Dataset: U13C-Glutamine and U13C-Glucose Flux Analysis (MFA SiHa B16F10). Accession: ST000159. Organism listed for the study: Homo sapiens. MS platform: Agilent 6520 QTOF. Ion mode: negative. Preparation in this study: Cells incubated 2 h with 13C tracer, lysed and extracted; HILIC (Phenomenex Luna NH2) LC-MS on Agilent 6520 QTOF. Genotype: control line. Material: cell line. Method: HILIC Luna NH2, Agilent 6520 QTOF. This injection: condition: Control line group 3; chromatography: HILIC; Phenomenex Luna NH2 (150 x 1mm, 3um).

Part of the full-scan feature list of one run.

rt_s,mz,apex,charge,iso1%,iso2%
1446,362.896,1.3e3,-,-,-
1446,733.771,1.2e3,-,-,-
1447,177.036,1.2e3,-,-,-
1447,837.748,1.1e3,-,-,-
1448,314.884,2.2e3,-,-,-
1448,701.794,1.4e3,-,-,-
1449,499.842,3.8e3,-,-,-
1449,235.923,1.1e3,-,-,-
1450,683.789,2.2e3,-,-,-
1450,270.931,1.7e3,-,-,-
1450,422.862,1.2e3,-,-,-
1451,339.896,3.6e3,-,-,-
1451,350.862,1.7e3,-,-,-
1451,350.911,1.3e3,-,-,-
1452,516.804,1.9e3,-,-,-
1452,233.043,1.5e3,-,-,-
1453,698.767,1.1e3,-,-,-
1454,285.047,1.9e3,-,-,-
1454,452.826,1.4e3,-,-,-
1454,175.955,1.2e3,-,-,-
1454,561.819,1.2e3,-,-,-
1455,381.907,1.2e3,-,-,-
1456,174.058,1.9e3,-,-,-
1457,390.811,1.1e3,-,-,-
1458,516.824,1.5e3,-,-,-
1458,544.851,1.1e3,-,-,-
1459,195.906,1.7e3,-,-,-
1459,512.799,1.2e3,-,-,-
1460,307.079,2.0e3,-,-,-
1460,759.769,1.8e3,-,-,-
1460,381.905,1.5e3,-,-,-
1461,254.953,1.5e3,-,-,-
1461,561.815,1.4e3,-,-,-
1461,176.975,1.2e3,-,-,-
1462,452.821,1.6e3,-,-,-
1462,674.789,1.1e3,-,-,-
1463,260.919,3.0e3,-,-,-
1463,195.910,1.4e3,-,-,-
1464,700.796,2.3e3,-,-,-
1464,358.879,2.1e3,-,-,-
1466,864.739,1.4e3,-,-,-
1466,216.915,1.2e3,-,-,-
1466,273.882,1.1e3,-,-,-
1467,516.817,1.7e3,-,-,-
1467,559.808,1.4e3,-,-,-
1467,362.896,1.2e3,-,-,-
1469,735.769,1.6e3,-,-,-
1469,285.094,1.2e3,-,-,-
1469,150.943,1.1e3,-,-,-
1471,332.876,1.6e3,-,-,-
1471,434.971,1.4e3,-,-,-
1472,176.932,2.2e3,-,-,-
1472,276.927,1.6e3,-,-,-
1472,598.824,1.3e3,-,-,-
1472,839.743,1.2e3,-,-,-
1473,760.767,2.8e3,-,-,-
1474,350.861,1.5e3,-,-,-
1474,438.881,1.2e3,-,-,-
1475,275.106,1.3e3,-,-,-
1475,340.893,1.3e3,-,-,-
1475,150.939,1.2e3,-,-,-
1476,537.806,2.3e3,-,-,-
1476,350.911,1.3e3,-,-,-
1476,375.852,1.1e3,-,-,-
1476,196.993,1.1e3,-,-,-
1477,581.813,1.7e3,-,-,-
1477,174.056,1.6e3,-,-,-
1477,701.798,1.3e3,-,-,-
1477,674.795,1.2e3,-,-,-
1478,595.798,2.7e3,-,-,-
1479,332.879,1.9e3,-,-,-
1479,392.849,1.5e3,-,-,-
1479,177.039,1.3e3,-,-,-
1480,264.007,1.4e3,-,-,-
1480,175.956,1.3e3,-,-,-
1481,733.765,1.2e3,-,-,-
1482,314.878,2.3e3,-,-,-
1482,595.790,2.2e3,-,-,-
1482,551.813,1.8e3,-,-,-
1482,276.923,1.3e3,-,-,-
1482,812.754,1.2e3,-,-,-
1483,516.809,1.8e3,-,-,-
1483,195.906,1.4e3,-,-,-
1483,538.804,1.2e3,-,-,-
1484,742.756,1.3e3,-,-,-
1486,254.956,1.6e3,-,-,-
1486,408.823,1.6e3,-,-,-
1486,373.865,1.3e3,-,-,-
1486,623.822,1.1e3,-,-,-
1487,596.814,3.5e3,-,-,-
1487,639.783,2.6e3,-,-,-
1487,176.929,2.5e3,-,-,-
1487,253.020,2.0e3,-,-,-
1487,319.888,1.8e3,-,-,-
1487,296.882,1.2e3,-,-,-
1488,332.883,1.8e3,-,-,-
1488,1041.044,1.2e3,-,-,-
1488,659.788,1.1e3,-,-,-
1488,390.813,1.1e3,-,-,-
1491,348.858,2.0e3,-,-,-
1491,276.926,1.4e3,-,-,-
1492,655.793,2.7e3,-,-,-
1492,452.822,1.5e3,-,-,-
1494,235.920,1.2e3,-,-,-
1495,804.765,1.2e3,-,-,-
1496,330.900,1.5e3,-,-,-
1497,272.884,3.9e3,-,-,-
1497,275.881,2.4e3,-,-,-
1497,332.882,2.0e3,-,-,-
1497,275.103,1.2e3,-,-,-
1498,198.954,1.3e3,-,-,-
1499,516.816,1.8e3,-,-,-
1499,672.752,1.6e3,-,-,-
1499,233.043,1.6e3,-,-,-
1499,690.762,1.1e3,1,68,-
1500,350.858,1.9e3,-,-,-
1500,598.817,1.2e3,-,-,-
1501,699.792,1.7e3,-,-,-
1502,640.781,2.1e3,-,-,-
1502,285.047,1.8e3,-,-,-
1502,350.909,1.2e3,-,-,-
1502,561.816,1.2e3,-,-,-
1502,417.871,1.1e3,-,-,-
1503,168.963,1.7e3,-,-,-
1503,208.071,1.6e3,-,-,-
1504,176.927,2.6e3,-,-,-
1504,319.885,1.5e3,-,-,-
1504,628.743,1.1e3,-,-,-
1505,317.891,1.9e3,-,-,-
1505,434.827,1.3e3,-,-,-
1505,177.041,1.2e3,-,-,-
1505,390.812,1.1e3,-,-,-
1506,340.894,1.8e3,-,-,-
1506,330.998,1.3e3,-,-,-
1506,296.879,1.1e3,-,-,-
1507,276.929,1.3e3,-,-,-
1507,208.934,1.3e3,-,-,-
1508,212.913,1.8e3,-,-,-
1509,330.895,1.6e3,-,-,-
1510,150.941,1.1e3,-,-,-
1510,255.232,1.1e3,-,-,-
1511,255.235,1.1e3,-,-,-
1512,254.906,3.4e3,-,-,-
1512,312.835,1.1e3,-,-,-
1514,270.929,1.6e3,-,-,-
1514,195.031,1.4e3,-,-,-
1515,176.931,2.6e3,-,-,-
1515,459.830,1.5e3,-,-,-
1516,761.767,1.9e3,-,-,-
1516,408.824,1.7e3,-,-,-
1517,186.973,3.9e3,-,-,-
1517,516.807,2.0e3,-,-,-
1517,275.104,1.2e3,-,-,-
1518,621.825,1.5e3,-,-,-
1519,319.888,1.8e3,-,-,-
1519,177.036,1.1e3,-,-,-
1520,614.783,1.6e3,-,-,-
1520,561.814,1.3e3,-,-,-
1520,726.786,1.2e3,-,-,-
1521,193.054,1.3e3,-,-,-
1521,192.069,1.1e3,-,-,-
1521,362.896,1.1e3,-,-,-
1523,330.898,1.6e3,-,-,-
1523,674.782,1.1e3,-,-,-
1524,551.807,1.5e3,-,-,-
1524,408.829,1.1e3,-,-,-
1524,313.895,1.1e3,-,-,-
1524,514.946,1.1e3,-,-,-
1525,477.839,3.8e3,-,-,-
1525,332.877,1.7e3,-,-,-
1525,690.763,1.2e3,1,60,-
1525,434.830,1.1e3,-,-,-
1526,350.915,1.2e3,-,-,-
1530,593.778,1.3e3,-,-,-
1530,611.789,1.1e3,-,-,-
1532,296.883,1.2e3,-,-,-
1533,595.792,2.3e3,-,-,-
1533,195.906,1.2e3,-,-,-
1534,295.889,1.9e3,-,-,-
1535,658.790,2.3e3,-,-,-
1535,270.930,1.5e3,-,-,-
1535,276.927,1.4e3,-,-,-
1535,177.039,1.3e3,-,-,-
1537,192.904,3.2e3,-,-,-
1539,434.970,1.5e3,-,-,-
1540,308.082,1.1e3,-,-,-
1541,683.786,1.5e3,-,-,-
1541,621.827,1.1e3,-,-,-
1542,374.857,2.0e3,-,-,-
1542,502.840,1.9e3,-,-,-
1542,452.821,1.7e3,-,-,-
1542,630.796,1.6e3,1,58,-
1542,674.788,1.4e3,1,41,-
1543,196.907,3.5e3,-,-,-
1543,332.881,2.0e3,-,-,-
1543,623.822,1.1e3,1,64,-
1544,408.824,1.5e3,1,25,-
1544,512.792,1.1e3,-,-,-
1545,698.758,1.2e3,-,-,-
1546,516.797,1.6e3,-,-,-
1547,613.785,1.7e3,-,-,-
1547,434.970,1.5e3,1,31,-
1547,275.105,1.4e3,-,-,-
1547,177.040,1.3e3,-,-,-
1550,390.815,1.1e3,-,-,-
1551,553.818,2.9e3,-,-,-
1551,253.021,2.3e3,-,-,-
1551,348.860,1.4e3,-,-,-
1552,596.816,3.2e3,-,-,-
1552,630.793,1.7e3,-,-,-
1552,212.914,1.3e3,-,-,-
1552,736.767,1.3e3,-,-,-
1552,804.765,1.3e3,-,-,-
1552,628.746,1.2e3,-,-,-
1553,373.863,1.2e3,-,-,-
1554,358.880,1.7e3,-,-,-
1554,350.859,1.5e3,-,-,-
1555,176.929,2.0e3,-,-,-
1555,516.808,2.0e3,-,-,-
1555,308.079,1.1e3,-,-,-
1556,708.774,1.4e3,-,-,-
1556,839.744,1.2e3,-,-,-
1556,555.809,1.1e3,-,-,-
1557,195.906,1.2e3,-,-,-
1557,285.098,1.1e3,-,-,-
1558,478.837,2.0e3,-,-,-
1558,716.760,1.9e3,-,-,-
1559,399.863,3.7e3,-,-,-
1560,176.928,2.7e3,-,-,-
1560,314.879,2.4e3,-,-,-
1560,806.987,1.6e3,-,-,-
1560,345.013,1.2e3,-,-,-
1561,340.895,1.7e3,-,-,-
1561,252.925,1.1e3,-,-,-
1562,134.972,1.3e3,-,-,-
1563,786.756,1.3e3,-,-,-
1563,150.941,1.1e3,-,-,-
1564,137.936,3.7e3,-,-,-
1564,637.786,2.3e3,-,-,-
1564,195.906,1.3e3,-,-,-
1565,742.758,1.1e3,-,-,-
1566,597.816,1.7e3,-,-,-
1568,254.955,1.5e3,-,-,-
1568,362.896,1.1e3,-,-,-
1569,264.007,1.3e3,-,-,-
1569,350.912,1.3e3,-,-,-
1569,544.846,1.2e3,-,-,-
1569,422.867,1.1e3,-,-,-
1570,275.881,2.1e3,-,-,-
1571,314.877,2.6e3,-,-,-
1571,330.895,1.2e3,-,-,-
1572,612.785,3.3e3,-,-,-
1572,177.039,1.4e3,-,-,-
1572,733.769,1.3e3,-,-,-
1573,175.956,1.8e3,-,-,-
1574,596.812,3.5e3,-,-,-
1574,392.849,1.8e3,1,33,-
1574,348.859,1.5e3,-,-,-
1574,320.887,1.4e3,-,-,-
1575,436.972,1.9e3,-,-,-
1575,621.824,1.5e3,-,-,-
1575,812.747,1.4e3,-,-,-
1576,330.900,1.4e3,-,-,-
1576,598.819,1.4e3,-,-,-
1576,296.880,1.2e3,-,-,-
1578,332.884,1.8e3,-,-,-
1579,253.020,2.5e3,-,-,-
1579,554.816,2.4e3,-,-,-
1579,270.933,1.3e3,-,-,-
1580,177.039,1.4e3,-,-,-
1580,208.069,1.4e3,-,-,-
1581,595.792,2.5e3,-,-,-
1581,434.969,1.3e3,-,-,-
1581,286.912,1.3e3,-,-,-
1582,657.792,2.9e3,-,-,-
1583,838.744,1.8e3,-,-,-
1583,538.804,1.3e3,-,-,-
1583,673.771,1.1e3,-,-,-
1583,350.909,1.1e3,-,-,-
1584,699.795,1.7e3,-,-,-
1585,596.815,3.3e3,-,-,-
1585,734.769,2.6e3,-,-,-
1585,516.811,1.8e3,-,-,-
1585,561.810,1.4e3,-,-,-
1585,684.787,1.2e3,-,-,-
1585,942.716,1.1e3,-,-,-
1585,438.882,1.1e3,-,-,-
1586,593.779,1.5e3,-,-,-
1587,551.813,1.9e3,-,-,-
1587,863.742,1.1e3,-,-,-
1588,276.928,1.5e3,-,-,-
1588,623.822,1.1e3,-,-,-
1588,786.758,1.1e3,-,-,-
1590,198.955,1.2e3,-,-,-
1590,422.861,1.1e3,-,-,-
1590,350.909,1.1e3,-,-,-
1591,555.813,1.1e3,-,-,-
1592,345.012,1.1e3,-,-,-
1593,272.885,3.4e3,-,-,-
1593,436.969,2.3e3,1,29,25
1593,514.947,1.1e3,-,-,-
1593,598.819,1.1e3,-,-,-
1594,192.070,1.2e3,-,-,-
1594,212.914,1.1e3,-,-,-
1595,452.821,1.6e3,1,35,43
1595,538.803,1.2e3,-,-,-
1595,330.899,1.1e3,-,-,-
1597,778.772,1.2e3,-,-,-
1599,270.933,1.2e3,-,-,-
1599,362.893,1.1e3,-,-,-
1599,561.817,1.1e3,-,-,-
1600,319.888,1.7e3,-,-,-
1600,674.787,1.2e3,-,-,-
1601,314.880,2.6e3,-,-,-
1601,177.041,1.4e3,-,-,-
1601,408.827,1.1e3,-,-,-
1602,432.832,2.3e3,-,-,-
1602,295.889,2.0e3,-,-,-
1602,433.287,1.2e3,-,-,-
1603,340.898,1.4e3,-,-,-
1604,551.806,1.5e3,-,-,-
1605,235.923,1.1e3,-,-,-
1606,345.015,1.6e3,-,-,-
1606,434.972,1.4e3,-,-,-
1606,296.884,1.1e3,-,-,-
1607,196.905,3.8e3,-,-,-
1607,452.824,1.2e3,-,-,-
1608,177.038,1.4e3,-,-,-
1608,195.034,1.3e3,-,-,-
1608,195.906,1.2e3,-,-,-
1608,313.899,1.1e3,-,-,-
1608,392.854,1.1e3,-,-,-
1609,516.800,1.4e3,-,-,-
1609,358.876,1.2e3,-,-,-
1610,550.768,2.5e3,-,-,-
1611,175.958,1.4e3,-,-,-
1611,356.994,1.3e3,-,-,-
1613,215.913,1.1e3,-,-,-
1615,489.290,1.1e3,-,-,-
1616,685.367,1.3e3,1,51,78
1617,312.986,3.5e3,-,-,-
1617,404.228,1.3e3,-,-,-
1617,682.357,1.1e3,-,-,-
1618,390.964,1.8e3,-,-,-
1618,157.124,1.1e3,-,-,-
1619,592.329,1.1e3,-,-,-
1619,783.426,1.1e3,-,-,-
1621,168.964,1.5e3,-,-,-
1621,261.128,1.3e3,-,-,-
1621,313.992,1.1e3,-,-,-
1621,552.812,1.1e3,-,-,-
1621,423.272,1.1e3,-,-,-
1621,729.384,1.1e3,-,-,-
1622,449.290,3.1e3,-,-,-
1622,176.931,1.6e3,-,-,-
1622,254.956,1.2e3,-,-,-
1622,657.358,1.1e3,-,-,-
1623,699.384,1.9e3,-,-,-
1623,235.114,1.7e3,-,-,-
1623,268.154,1.5e3,-,-,-
1623,462.279,1.3e3,-,-,-
1623,659.368,1.1e3,-,-,-
1624,330.997,2.7e3,-,-,-
1624,432.264,2.4e3,-,-,-
1624,607.380,2.3e3,-,-,-
1624,617.355,1.4e3,-,-,-
1624,651.357,1.1e3,-,-,-
1624,735.370,1.1e3,-,-,-
1625,413.831,1.6e3,-,-,-
1625,701.382,1.5e3,-,-,-
1625,635.368,1.1e3,-,-,-
1625,391.243,1.1e3,-,-,-
1626,473.290,2.0e3,-,-,-
1626,345.013,1.8e3,-,-,-
1626,406.247,1.4e3,-,-,-
1626,645.356,1.2e3,-,-,-
1627,416.269,3.2e3,-,-,-
1627,475.303,2.5e3,-,-,-
1627,293.178,2.2e3,-,-,-
1627,177.039,1.8e3,-,-,-
1627,669.366,1.3e3,-,-,-
1628,253.021,3.4e3,-,-,-
1628,150.936,1.3e3,-,-,-
1628,460.301,1.3e3,-,-,-
1628,700.384,1.1e3,-,-,-
1628,644.354,1.1e3,-,-,-
1629,519.325,1.5e3,-,-,-
1629,448.269,1.4e3,-,-,-
1629,715.381,1.1e3,-,-,-
1629,277.128,1.1e3,-,-,-
1630,236.178,3.4e3,-,-,-
1630,447.275,2.8e3,-,-,-
1630,501.665,1.9e3,-,-,-
1630,315.253,1.9e3,-,-,-
1630,434.289,1.4e3,-,-,-
1630,463.279,1.3e3,-,-,-
1630,465.284,1.2e3,-,-,-
1630,623.361,1.2e3,-,-,-
1631,330.993,2.4e3,-,-,-
1631,427.002,2.2e3,1,45,-
